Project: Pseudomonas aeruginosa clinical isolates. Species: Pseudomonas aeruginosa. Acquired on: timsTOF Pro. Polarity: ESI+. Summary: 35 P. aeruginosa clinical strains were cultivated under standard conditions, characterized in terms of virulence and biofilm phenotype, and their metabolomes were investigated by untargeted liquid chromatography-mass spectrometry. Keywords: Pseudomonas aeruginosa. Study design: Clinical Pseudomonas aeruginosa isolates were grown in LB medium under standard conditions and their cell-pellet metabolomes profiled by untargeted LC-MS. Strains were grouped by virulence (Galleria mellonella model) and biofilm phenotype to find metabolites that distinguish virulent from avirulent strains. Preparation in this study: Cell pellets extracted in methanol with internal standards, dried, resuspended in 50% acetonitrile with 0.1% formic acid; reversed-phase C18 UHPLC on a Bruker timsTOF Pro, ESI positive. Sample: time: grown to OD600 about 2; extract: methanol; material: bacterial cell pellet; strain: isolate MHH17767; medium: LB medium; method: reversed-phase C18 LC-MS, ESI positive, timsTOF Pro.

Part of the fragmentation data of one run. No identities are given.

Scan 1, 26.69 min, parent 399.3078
399.308: 999 / 81.018: 151 / 90.975: 113 / 88.046: 91 / 94.028: 80 / 265.107: 60 /
281.103: 55 / 124.070: 53 / 356.325: 53 / 108.041: 51 / 165.111: 49 / 199.138: 49 /
123.064: 45 / 246.032: 35

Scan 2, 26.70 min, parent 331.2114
331.211: 999 / 158.097: 139 / 194.115: 130 / 91.055: 96 / 258.134: 94 / 301.171: 81 /
73.030: 71 / 156.955: 70 / 115.055: 66 / 284.260: 64 / 302.176: 64 / 84.080: 62 /
174.130: 62 / 270.115: 60

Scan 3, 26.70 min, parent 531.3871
531.387: 999 / 158.966: 106 / 208.110: 81 / 114.134: 61 / 90.974: 53 / 116.043: 50 /
529.823: 50 / 250.161: 48 / 304.116: 46 / 334.253: 46 / 249.145: 44 / 362.279: 43 /
176.994: 42 / 269.118: 40

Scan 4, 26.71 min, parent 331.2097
331.209: 999 / 158.095: 110 / 299.152: 107 / 171.106: 105 / 194.102: 78 / 300.160: 65 /
57.070: 63 / 117.057: 62 / 131.076: 59 / 74.062: 54 / 145.090: 53 / 273.137: 53 /
286.147: 51 / 233.114: 50

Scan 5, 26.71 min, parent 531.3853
531.386: 999 / 90.976: 159 / 227.165: 159 / 157.089: 95 / 203.168: 95 / 294.220: 90 /
155.066: 85 / 320.238: 83 / 529.552: 78 / 214.149: 76 / 317.212: 74 / 392.341: 74 /
263.077: 69 / 101.069: 64

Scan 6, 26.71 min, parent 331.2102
331.210: 999 / 158.096: 152 / 184.111: 126 / 299.153: 121 / 159.099: 104 / 285.144: 93 /
315.184: 93 / 115.054: 90 / 146.033: 88 / 104.994: 85 / 142.159: 83 / 151.151: 83 /
131.962: 81 / 90.048: 78

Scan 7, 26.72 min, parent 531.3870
531.387: 999 / 529.456: 73 / 236.147: 62 / 90.976: 61 / 203.085: 55 / 529.330: 51 /
71.086: 48 / 158.965: 48 / 388.269: 48 / 484.397: 44 / 64.977: 43 / 215.158: 39 /
327.093: 38 / 132.099: 37

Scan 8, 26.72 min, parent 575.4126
575.416: 999 / 573.520: 140 / 210.129: 115 / 336.268: 75 / 177.101: 68 / 226.163: 68 /
101.064: 66 / 159.051: 65 / 222.127: 65 / 269.213: 63 / 93.070: 61 / 225.153: 61 /
278.153: 57 / 446.384: 57

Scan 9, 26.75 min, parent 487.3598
487.360: 999 / 194.116: 272 / 81.017: 187 / 418.345: 163 / 217.043: 151 / 216.924: 124 /
166.121: 102 / 144.079: 100 / 139.147: 95 / 165.114: 95 / 195.115: 83 / 192.099: 75 /
330.318: 75 / 246.217: 68

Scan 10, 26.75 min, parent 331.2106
331.211: 999 / 158.095: 99 / 182.108: 84 / 185.117: 84 / 194.118: 74 / 175.112: 70 /
111.116: 69 / 285.139: 69 / 315.191: 69 / 144.081: 63 / 93.057: 62 / 284.157: 62 /
317.211: 60 / 109.104: 58

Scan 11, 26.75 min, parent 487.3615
487.361: 999 / 165.114: 109 / 194.117: 82 / 81.018: 72 / 158.967: 66 / 56.058: 65 /
236.138: 59 / 210.109: 55 / 158.094: 54 / 148.112: 52 / 90.977: 51 / 150.089: 49 /
226.951: 49 / 447.344: 40

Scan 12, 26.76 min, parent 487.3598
487.361: 999 / 194.115: 214 / 165.112: 211 / 158.964: 130 / 90.977: 113 / 81.019: 64 /
216.970: 55 / 263.164: 51 / 150.088: 43 / 360.296: 41 / 136.079: 39 / 442.357: 37 /
337.169: 35 / 170.097: 34

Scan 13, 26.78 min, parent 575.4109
575.411: 999 / 573.397: 96 / 111.114: 73 / 211.135: 73 / 266.189: 62 / 101.072: 59 /
228.171: 59 / 278.193: 59 / 239.161: 58 / 199.144: 56 / 350.281: 51 / 162.127: 49 /
322.247: 49 / 59.047: 48

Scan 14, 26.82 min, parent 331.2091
331.211: 999 / 158.097: 101 / 134.095: 91 / 299.148: 83 / 131.071: 73 / 289.138: 73 /
174.125: 67 / 171.104: 65 / 171.064: 63 / 255.163: 63 / 184.112: 57 / 240.268: 53 /
285.133: 53 / 172.111: 51

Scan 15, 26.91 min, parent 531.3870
531.385: 999 / 490.415: 109 / 192.064: 97 / 294.225: 95 / 529.388: 87 / 236.142: 77 /
105.071: 69 / 261.035: 69 / 319.219: 69 / 389.301: 69 / 151.097: 67 / 279.197: 67 /
529.473: 67 / 209.115: 65

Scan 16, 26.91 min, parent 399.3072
399.307: 999 / 158.965: 152 / 138.092: 81 / 69.035: 67 / 90.974: 63 / 273.103: 63 /
157.086: 62 / 95.047: 51 / 123.067: 49 / 229.049: 49 / 335.184: 46 / 165.113: 41 /
181.084: 40 / 368.330: 33

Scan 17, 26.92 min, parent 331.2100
331.209: 999 / 91.053: 124 / 299.157: 121 / 221.113: 98 / 156.082: 94 / 157.089: 94 /
210.123: 90 / 259.124: 81 / 248.145: 74 / 147.092: 72 / 61.047: 70 / 173.137: 68 /
194.111: 62 / 223.129: 62

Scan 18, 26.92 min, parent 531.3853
531.387: 999 / 223.130: 89 / 90.976: 84 / 293.213: 69 / 306.224: 67 / 375.286: 66 /
191.034: 64 / 267.108: 59 / 222.128: 56 / 529.461: 53 / 170.097: 51 / 461.392: 51 /
226.953: 50 / 210.127: 47

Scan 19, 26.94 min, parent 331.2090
331.208: 999 / 315.186: 142 / 121.102: 129 / 184.111: 90 / 194.117: 90 / 125.020: 86 /
58.072: 79 / 224.146: 75 / 240.274: 75 / 158.095: 72 / 130.068: 65 / 182.099: 63 /
172.110: 59 / 286.157: 56

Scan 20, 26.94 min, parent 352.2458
81.018: 999 / 194.117: 766 / 94.026: 443 / 165.114: 310 / 82.021: 202 / 108.042: 186 /
90.977: 170 / 150.088: 170 / 122.058: 160 / 80.946: 129 / 158.094: 113 / 103.956: 107 /
192.098: 102 / 293.135: 102

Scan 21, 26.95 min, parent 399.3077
399.307: 999 / 81.019: 102 / 171.106: 76 / 372.313: 71 / 102.128: 68 / 132.101: 61 /
363.189: 56 / 83.084: 53 / 164.104: 53 / 345.150: 52 / 123.041: 50 / 106.065: 48 /
111.003: 47 / 198.129: 47

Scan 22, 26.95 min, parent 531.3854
531.387: 999 / 158.965: 105 / 420.792: 100 / 90.976: 84 / 259.200: 70 / 258.960: 63 /
529.555: 63 / 416.333: 61 / 84.078: 60 / 276.178: 57 / 379.320: 55 / 174.127: 53 /
260.137: 53 / 333.239: 53

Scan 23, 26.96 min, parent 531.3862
531.386: 999 / 90.977: 114 / 115.085: 85 / 320.237: 75 / 159.105: 70 / 267.194: 70 /
262.156: 60 / 317.300: 60 / 199.147: 58 / 89.060: 56 / 186.073: 55 / 177.051: 51 /
282.219: 51 / 209.122: 48

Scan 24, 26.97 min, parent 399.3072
399.307: 999 / 158.096: 159 / 81.017: 140 / 150.089: 93 / 287.092: 88 / 166.123: 81 /
194.112: 78 / 152.081: 76 / 172.074: 76 / 261.129: 76 / 207.146: 59 / 151.981: 51 /
161.098: 51 / 94.025: 42

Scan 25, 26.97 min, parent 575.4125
575.410: 999 / 573.523: 92 / 210.126: 88 / 145.096: 83 / 96.090: 82 / 199.132: 74 /
474.389: 60 / 447.380: 59 / 101.076: 55 / 162.127: 54 / 239.156: 52 / 289.180: 51 /
474.411: 48 / 141.052: 45

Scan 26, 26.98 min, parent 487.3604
487.360: 999 / 165.115: 125 / 81.017: 107 / 94.026: 83 / 194.116: 79 / 149.016: 58 /
180.079: 51 / 189.147: 51 / 274.167: 51 / 213.155: 50 / 207.112: 49 / 447.364: 49 /
158.966: 47 / 80.946: 46

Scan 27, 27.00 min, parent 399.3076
399.308: 999 / 81.018: 176 / 160.118: 97 / 82.020: 89 / 94.025: 66 / 96.061: 66 /
354.178: 61 / 95.030: 59 / 95.008: 52 / 174.131: 52 / 236.131: 47 / 301.179: 44 /
382.344: 42 / 103.133: 40

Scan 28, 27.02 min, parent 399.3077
399.308: 999 / 158.964: 133 / 81.017: 125 / 194.121: 85 / 165.056: 81 / 91.051: 79 /
189.110: 77 / 195.116: 75 / 94.025: 71 / 101.069: 71 / 150.091: 67 / 200.146: 63 /
152.108: 59 / 90.975: 53

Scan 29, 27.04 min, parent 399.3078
399.308: 999 / 81.018: 251 / 210.109: 107 / 181.089: 103 / 194.019: 93 / 71.084: 77 /
228.140: 71 / 157.089: 63 / 164.103: 63 / 94.029: 61 / 142.078: 61 / 158.107: 61 /
194.121: 59 / 165.116: 53

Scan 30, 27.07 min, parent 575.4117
575.415: 999 / 573.523: 160 / 95.084: 77 / 214.154: 72 / 222.134: 72 / 560.450: 62 /
180.081: 60 / 214.165: 58 / 251.089: 55 / 505.465: 55 / 181.088: 49 / 324.268: 49 /
130.030: 48 / 299.184: 48

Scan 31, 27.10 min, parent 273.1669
273.167: 999 / 176.982: 104 / 121.967: 87 / 182.102: 56 / 218.993: 54 / 172.989: 50 /
186.132: 48 / 130.066: 41 / 131.965: 41 / 164.991: 41 / 115.055: 39

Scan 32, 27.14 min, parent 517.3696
517.372: 999 / 171.090: 187 / 449.303: 109 / 144.084: 96 / 491.345: 96 / 62.980: 92 /
515.440: 84 / 234.135: 80 / 304.203: 80 / 90.975: 72 / 203.177: 72 / 236.145: 70 /
148.113: 66 / 185.074: 66

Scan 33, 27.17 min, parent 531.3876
531.386: 999 / 90.977: 125 / 133.087: 75 / 496.813: 71 / 165.110: 69 / 263.162: 69 /
307.149: 57 / 226.949: 54 / 279.196: 54 / 430.765: 53 / 529.394: 53 / 261.070: 50 /
416.323: 50 / 158.964: 48

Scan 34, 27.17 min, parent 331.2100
331.211: 999 / 299.154: 130 / 98.985: 115 / 315.205: 110 / 302.174: 103 / 285.136: 99 /
124.083: 85 / 194.113: 83 / 119.077: 79 / 284.260: 79 / 144.083: 72 / 157.098: 72 /
243.103: 63 / 273.134: 63

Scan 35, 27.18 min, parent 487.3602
487.361: 999 / 165.110: 108 / 194.115: 108 / 94.025: 89 / 166.070: 67 / 123.078: 64 /
81.022: 61 / 101.073: 60 / 188.144: 58 / 362.285: 50 / 145.099: 46 / 158.103: 46 /
139.013: 44 / 158.964: 44

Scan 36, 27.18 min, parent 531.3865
531.386: 999 / 158.965: 145 / 90.977: 68 / 200.146: 56 / 233.122: 50 / 211.135: 48 /
292.205: 40 / 151.101: 39 / 293.141: 36 / 152.054: 34 / 232.108: 34 / 258.954: 34 /
226.951: 32 / 195.097: 29

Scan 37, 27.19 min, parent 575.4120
575.412: 999 / 195.121: 103 / 573.520: 90 / 60.045: 72 / 160.110: 66 / 184.097: 62 /
196.109: 60 / 240.177: 56 / 448.386: 53 / 265.184: 52 / 195.093: 50 / 256.206: 49 /
420.358: 49 / 185.117: 47

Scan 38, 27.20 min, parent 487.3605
487.360: 999 / 158.965: 136 / 192.099: 91 / 150.089: 90 / 165.114: 85 / 210.107: 72 /
194.118: 62 / 317.211: 56 / 330.312: 56 / 82.021: 55 / 232.118: 55 / 168.082: 53 /
149.018: 52 / 193.105: 52

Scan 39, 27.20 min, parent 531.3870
531.385: 999 / 529.465: 113 / 196.115: 94 / 89.058: 70 / 90.986: 61 / 395.177: 53 /
90.978: 48 / 511.508: 48 / 84.082: 45 / 113.134: 45 / 264.175: 45 / 233.207: 40 /
238.166: 40 / 360.274: 38

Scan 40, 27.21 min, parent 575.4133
575.415: 999 / 573.526: 98 / 212.143: 94 / 222.128: 92 / 184.113: 76 / 199.130: 69 /
283.225: 68 / 156.082: 66 / 237.148: 65 / 382.313: 61 / 250.165: 56 / 224.138: 55 /
369.190: 55 / 335.253: 53

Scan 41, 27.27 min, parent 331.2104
331.211: 999 / 261.151: 108 / 171.105: 95 / 158.095: 88 / 243.103: 67 / 302.216: 65 /
231.106: 62 / 207.065: 58 / 300.166: 55 / 98.983: 51 / 271.151: 51 / 158.106: 46 /
198.128: 37 / 284.260: 32

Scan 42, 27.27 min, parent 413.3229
413.325: 999 / 177.111: 125 / 111.120: 95 / 211.137: 82 / 223.135: 82 / 277.140: 73 /
145.005: 70 / 74.096: 68 / 344.225: 68 / 91.055: 64 / 329.199: 57 / 90.976: 50 /
326.283: 48 / 345.068: 45

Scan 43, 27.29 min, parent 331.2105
331.210: 999 / 172.112: 184 / 301.170: 113 / 124.964: 88 / 258.125: 88 / 226.158: 69 /
272.155: 69 / 273.142: 60 / 269.116: 58 / 245.108: 53 / 176.109: 50 / 238.159: 48 /
315.183: 46 / 216.089: 45

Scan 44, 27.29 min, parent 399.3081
399.306: 999 / 344.172: 123 / 194.118: 120 / 270.120: 116 / 158.108: 113 / 353.165: 113 /
90.977: 91 / 101.045: 84 / 129.987: 84 / 288.114: 84 / 267.009: 81 / 101.071: 74 /
81.017: 71 / 283.135: 68

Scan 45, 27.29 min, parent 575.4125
575.414: 999 / 334.256: 68 / 160.116: 54 / 225.151: 52 / 573.522: 52 / 97.102: 50 /
337.274: 50 / 260.120: 45 / 199.132: 42 / 240.086: 42 / 382.733: 42 / 573.543: 42 /
313.172: 41 / 294.217: 39

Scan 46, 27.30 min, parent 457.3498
457.350: 999 / 107.092: 80 / 59.059: 78 / 101.072: 68 / 107.071: 68 / 184.985: 67 /
129.988: 65 / 310.222: 61 / 69.068: 57 / 160.110: 57 / 135.106: 55 / 232.110: 55 /
290.188: 53 / 199.139: 48

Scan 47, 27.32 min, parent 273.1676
273.168: 999 / 198.125: 168 / 172.987: 108 / 160.073: 102 / 131.963: 83 / 147.116: 83 /
159.069: 83 / 121.966: 74 / 191.000: 74 / 118.968: 60 / 176.983: 48

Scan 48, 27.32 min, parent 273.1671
273.167: 999 / 174.992: 92 / 167.112: 83 / 176.987: 74 / 131.961: 72 / 190.985: 53 /
205.090: 53 / 62.980: 48 / 233.073: 48 / 226.243: 46

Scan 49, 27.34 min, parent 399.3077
399.309: 999 / 81.018: 175 / 90.976: 150 / 210.111: 83 / 94.026: 76 / 174.996: 72 /
171.065: 69 / 200.111: 67 / 375.715: 60 / 87.053: 51 / 150.089: 49 / 66.008: 48 /
368.197: 48 / 101.070: 46

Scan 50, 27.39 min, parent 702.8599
226.952: 999 / 90.976: 628 / 158.965: 203 / 362.927: 96 / 156.954: 84 / 292.929: 68 /
294.938: 48 / 430.914: 48 / 224.942: 45

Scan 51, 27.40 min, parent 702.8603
226.952: 999 / 90.976: 708 / 158.965: 122 / 362.928: 95 / 156.954: 72 / 292.929: 53 /
227.956: 46 / 430.913: 45 / 294.939: 41

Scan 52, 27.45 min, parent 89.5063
55.934: 999 / 57.934: 629 / 81.937: 425 / 59.929: 155 / 72.936: 149 / 56.934: 69 /
70.941: 45 / 55.980: 43 / 71.928: 42

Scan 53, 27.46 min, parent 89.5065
55.934: 999 / 81.937: 513 / 57.934: 356 / 72.936: 138 / 59.929: 119 / 53.938: 52 /
71.929: 47

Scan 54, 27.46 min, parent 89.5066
55.934: 999 / 57.934: 444 / 81.936: 387 / 59.930: 175 / 72.937: 125 / 53.939: 84 /
54.937: 43

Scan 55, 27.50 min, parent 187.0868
187.088: 999 / 145.931: 212 / 145.954: 204 / 89.940: 168 / 72.936: 165 / 56.942: 160 /
118.943: 160 / 128.963: 145 / 97.968: 141 / 100.932: 137 / 129.972: 126 / 117.936: 116 /
169.077: 101 / 128.938: 93

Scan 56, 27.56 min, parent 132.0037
60.986: 999 / 90.988: 478 / 62.981: 466 / 88.992: 457 / 67.935: 198 / 90.904: 193 /
118.996: 165 / 62.928: 149 / 92.900: 129 / 80.992: 126 / 78.997: 123 / 55.934: 120 /
105.045: 118 / 116.999: 89

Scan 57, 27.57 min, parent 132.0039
88.992: 999 / 60.986: 649 / 62.981: 427 / 90.988: 402 / 90.903: 204 / 55.934: 187 /
118.995: 186 / 67.935: 105 / 46.986: 96 / 59.929: 83 / 51.940: 82 / 72.936: 70 /
92.900: 70 / 88.910: 65

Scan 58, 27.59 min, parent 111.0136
77.998: 999 / 82.996: 685 / 78.999: 616 / 83.996: 533 / 97.999: 375 / 68.994: 339 /
99.947: 210 / 97.002: 191 / 81.938: 161 / 90.006: 152 / 89.002: 145 / 55.935: 128 /
88.004: 123 / 79.996: 109

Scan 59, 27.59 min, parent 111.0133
77.998: 999 / 83.996: 865 / 97.000: 463 / 79.998: 396 / 98.000: 329 / 89.000: 309 /
55.934: 295 / 68.993: 295 / 78.999: 290 / 87.004: 281 / 88.004: 267 / 84.993: 230 /
57.935: 216 / 82.998: 193

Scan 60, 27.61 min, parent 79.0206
63.997: 999 / 46.995: 308 / 62.989: 107 / 62.017: 80 / 79.020: 69 / 48.974: 54 /
59.929: 52 / 50.970: 51 / 72.937: 45 / 45.974: 44 / 55.933: 42 / 65.514: 40

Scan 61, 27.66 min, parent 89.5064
82.996: 999 / 77.998: 728 / 55.934: 476 / 81.937: 329 / 57.934: 271 / 72.937: 240 /
68.993: 239 / 87.004: 232 / 84.992: 119 / 71.990: 87 / 82.003: 85 / 80.991: 80 /
69.996: 78 / 88.003: 65

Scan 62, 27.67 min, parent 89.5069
55.934: 999 / 81.936: 449 / 57.933: 386 / 72.937: 290 / 59.930: 202 / 56.934: 104 /
70.942: 74 / 62.980: 60 / 71.989: 60 / 75.986: 60 / 55.981: 58 / 54.938: 56 /
69.989: 56 / 85.939: 55

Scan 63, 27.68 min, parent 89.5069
55.934: 999 / 57.935: 392 / 72.936: 272 / 81.937: 261 / 80.991: 143 / 53.939: 116 /
68.951: 100 / 71.929: 89 / 67.951: 77 / 56.935: 70 / 79.943: 68 / 70.989: 66 /
80.940: 64 / 87.935: 64

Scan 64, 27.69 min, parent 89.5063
55.934: 999 / 81.938: 510 / 72.937: 303 / 59.929: 263 / 57.934: 211 / 62.980: 107 /
51.939: 98 / 49.987: 96 / 75.927: 63 / 61.928: 44

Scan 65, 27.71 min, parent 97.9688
77.020: 999 / 72.023: 659 / 82.996: 478 / 55.020: 283 / 56.941: 228 / 78.000: 209 /
80.972: 187 / 57.934: 151 / 55.934: 148 / 71.928: 148 / 69.043: 145 / 78.984: 145 /
89.990: 135 / 84.948: 123

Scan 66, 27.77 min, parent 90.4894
55.934: 999 / 81.936: 879 / 57.934: 868 / 72.936: 533 / 53.939: 289 / 60.986: 285 /
85.993: 203 / 62.990: 195 / 71.930: 146 / 62.928: 131 / 56.934: 128 / 79.944: 124 /
55.980: 109 / 70.941: 105

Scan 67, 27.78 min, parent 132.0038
88.992: 999 / 60.986: 996 / 90.988: 737 / 62.982: 550 / 78.997: 291 / 55.934: 206 /
80.992: 203 / 118.996: 201 / 72.936: 119 / 45.979: 83 / 62.927: 71 / 67.934: 61 /
56.047: 60 / 110.909: 60

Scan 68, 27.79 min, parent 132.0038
60.986: 999 / 88.992: 726 / 62.982: 424 / 78.996: 242 / 80.992: 150 / 90.988: 149 /
72.937: 96 / 118.994: 96 / 71.929: 79 / 70.065: 77 / 55.934: 74 / 83.929: 71 /
59.929: 65 / 64.975: 51

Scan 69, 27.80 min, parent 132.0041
60.986: 999 / 88.992: 846 / 90.988: 465 / 62.982: 455 / 118.995: 184 / 78.996: 151 /
80.992: 112 / 72.936: 74 / 62.929: 73 / 55.934: 64 / 56.965: 64 / 59.931: 64 /
46.988: 54 / 117.000: 52

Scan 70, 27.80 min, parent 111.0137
77.998: 999 / 82.996: 715 / 55.933: 468 / 68.993: 343 / 87.006: 321 / 97.998: 293 /
75.999: 290 / 83.995: 290 / 78.998: 272 / 60.986: 237 / 97.000: 209 / 79.994: 197 /
57.934: 169 / 70.941: 165

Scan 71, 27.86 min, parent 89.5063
82.996: 999 / 77.997: 448 / 87.004: 217 / 55.934: 143 / 68.993: 103 / 83.996: 100 /
81.937: 87 / 82.907: 85 / 72.937: 84 / 88.004: 74 / 71.929: 54 / 60.984: 44

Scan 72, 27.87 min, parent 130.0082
60.986: 999 / 88.993: 651 / 90.988: 519 / 62.981: 293 / 78.996: 269 / 55.934: 117 /
118.994: 106 / 80.992: 90 / 56.049: 86 / 71.928: 77 / 72.937: 76 / 67.934: 75 /
70.064: 66 / 57.935: 58

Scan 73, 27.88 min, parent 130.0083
88.992: 999 / 60.986: 875 / 90.988: 343 / 62.982: 279 / 88.980: 182 / 55.933: 128 /
71.928: 121 / 118.995: 120 / 57.935: 91 / 51.938: 82 / 69.069: 82 / 80.991: 68 /
46.989: 49 / 77.038: 49

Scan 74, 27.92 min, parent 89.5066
55.933: 999 / 81.936: 679 / 77.999: 567 / 82.997: 501 / 72.936: 243 / 58.987: 218 /
69.992: 156 / 78.997: 153 / 87.004: 145 / 68.992: 127 / 71.929: 116 / 60.958: 105 /
83.998: 98

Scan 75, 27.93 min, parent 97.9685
77.021: 999 / 77.997: 276 / 82.998: 256 / 68.993: 200 / 87.004: 200 / 72.936: 192 /
63.017: 184 / 55.934: 167 / 72.989: 145 / 72.024: 142 / 86.988: 117 / 60.986: 109 /
85.009: 100 / 69.987: 95

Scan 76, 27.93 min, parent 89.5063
82.997: 999 / 77.998: 942 / 55.934: 892 / 81.936: 745 / 68.993: 705 / 83.995: 401 /
72.937: 367 / 57.934: 339 / 87.005: 277 / 63.022: 215 / 67.994: 119

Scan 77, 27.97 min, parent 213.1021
213.104: 999 / 170.084: 611 / 169.075: 391 / 198.077: 323 / 90.047: 150 / 155.059: 132 /
128.049: 129 / 70.064: 126 / 87.099: 126 / 171.086: 115 / 93.058: 103 / 155.083: 100 /
62.981: 94 / 131.043: 85

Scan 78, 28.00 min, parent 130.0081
88.981: 999 / 116.988: 460 / 60.986: 245 / 88.992: 205 / 78.996: 200 / 86.018: 180 /
130.008: 50 / 117.985: 48 / 117.946: 41

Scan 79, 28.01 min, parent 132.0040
60.986: 999 / 88.992: 673 / 90.988: 639 / 78.997: 357 / 62.981: 246 / 80.993: 212 /
55.934: 188 / 116.998: 168 / 45.979: 165 / 46.987: 155 / 74.025: 145 / 118.908: 138 /
72.996: 128 / 118.993: 114

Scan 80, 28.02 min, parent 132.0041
60.986: 999 / 88.992: 853 / 62.981: 404 / 90.989: 377 / 78.996: 207 / 118.995: 201 /
55.935: 128 / 68.951: 124 / 80.994: 99 / 119.005: 82 / 85.945: 73 / 106.066: 68 /
63.941: 62 / 104.909: 62

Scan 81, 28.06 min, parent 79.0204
63.997: 999 / 79.021: 555 / 61.010: 136 / 62.989: 61 / 62.018: 55 / 46.993: 41

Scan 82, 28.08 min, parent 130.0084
88.981: 999 / 116.988: 366 / 60.985: 262 / 88.993: 249 / 78.996: 151 / 88.111: 116 /
74.095: 87 / 106.991: 76 / 81.979: 65 / 62.988: 60 / 82.995: 50 / 71.929: 40 /
72.936: 40 / 103.017: 40

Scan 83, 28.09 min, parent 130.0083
60.986: 999 / 88.993: 786 / 78.997: 340 / 90.988: 296 / 62.982: 282 / 59.929: 118 /
80.992: 116 / 56.049: 103 / 55.934: 102 / 72.936: 80 / 74.942: 70 / 80.057: 70 /
118.993: 67 / 77.998: 58

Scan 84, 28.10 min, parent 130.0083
88.992: 999 / 60.986: 963 / 90.988: 515 / 62.981: 381 / 78.996: 293 / 55.934: 227 /
80.992: 172 / 67.933: 131 / 71.930: 127 / 118.996: 127 / 57.934: 102 / 72.999: 83 /
46.988: 81 / 97.006: 79

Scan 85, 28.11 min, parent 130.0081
88.992: 999 / 60.986: 854 / 90.988: 443 / 78.996: 422 / 62.982: 281 / 55.933: 157 /
77.039: 157 / 118.996: 134 / 72.936: 101 / 80.991: 101 / 57.056: 96 / 70.009: 88 /
103.972: 78 / 46.985: 75

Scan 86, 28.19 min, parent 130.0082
88.980: 999 / 116.987: 507 / 60.985: 480 / 88.992: 464 / 70.063: 177 / 55.933: 142 /
78.996: 134 / 108.962: 130 / 68.951: 122 / 87.002: 122 / 106.992: 114 / 82.931: 98 /
102.087: 98 / 112.960: 71

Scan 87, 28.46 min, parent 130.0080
88.982: 999 / 88.991: 323 / 84.079: 252 / 78.996: 249 / 60.986: 152 / 69.033: 106 /
84.960: 106 / 56.965: 103 / 90.002: 94 / 70.064: 92 / 77.039: 86 / 118.942: 80 /
86.017: 77 / 89.099: 57

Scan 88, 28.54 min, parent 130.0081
60.986: 999 / 88.993: 538 / 78.996: 237 / 90.987: 153 / 118.994: 128 / 56.051: 99 /
45.032: 95 / 117.000: 92 / 88.980: 87 / 70.063: 65 / 66.018: 63 / 93.946: 63 /
57.057: 62 / 90.905: 59

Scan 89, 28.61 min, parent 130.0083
88.980: 999 / 78.998: 377 / 60.986: 284 / 116.988: 284 / 88.994: 138 / 74.021: 125 /
46.993: 122 / 104.048: 98 / 72.935: 85 / 82.015: 69 / 84.044: 45

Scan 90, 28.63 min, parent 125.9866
84.960: 999 / 98.013: 140 / 83.051: 109 / 81.035: 100 / 85.075: 100 / 98.957: 100 /
84.937: 87

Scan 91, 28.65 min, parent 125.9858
84.959: 999 / 83.058: 134 / 97.078: 112 / 108.063: 87 / 109.080: 87 / 82.052: 45
